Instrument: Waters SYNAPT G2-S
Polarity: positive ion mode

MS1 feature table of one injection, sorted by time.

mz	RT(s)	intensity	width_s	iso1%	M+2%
519.1318	1154	7.8e2	44	-	-
711.2065	1154	6.0e2	98	-	-
162.1123	1154	5.5e2	44	-	-
827.6458	1154	5.3e2	71	-	-
584.4735	1154	5.1e2	86	-	-
236.2004	1154	4.4e2	37	-	-
335.3401	1154	4.1e2	66	-	-
402.3560	1158	1.4e3	157	-	-
781.1376	1158	1.1e3	41	-	-
358.0700	1158	7.0e2	37	-	-
787.5908	1158	6.7e2	107	-	-
212.2009	1158	6.0e2	266	-	-
823.7579	1158	5.5e2	49	-	-
235.1813	1158	4.7e2	29	-	-
371.3252	1163	1.0e3	66	-	-
689.1862	1163	1.0e3	66	-	-
693.1777	1163	9.8e2	91	-	-
607.3853	1163	9.2e2	54	-	-
459.2782	1163	7.2e2	95	-	-
705.1801	1163	6.8e2	58	-	-
838.2346	1163	5.2e2	41	-	-
764.5392	1163	5.2e2	42	-	-
790.5939	1163	4.1e2	32	-	-
192.1381	1166	1.5e3	222	-	-
374.3417	1166	1.0e3	190	-	-
409.2783	1166	1.0e3	46	-	-
689.2085	1166	9.4e2	29	-	-
362.3683	1166	8.5e2	280	-	-
824.7636	1166	8.2e2	41	-	-
603.5330	1166	7.5e2	108	-	-
220.1699	1166	6.3e2	91	-	-
701.4004	1166	5.9e2	46	-	-
488.3465	1166	5.3e2	61	-	-
310.2208	1166	5.3e2	46	-	-
383.1392	1166	3.2e2	29	-	-
664.4577	1171	1.8e3	29	-	-
706.1233	1171	1.3e3	34	-	-
270.3148	1171	7.3e2	149	-	-
230.1513	1171	6.9e2	37	-	-
261.1967	1171	5.3e2	42	-	-
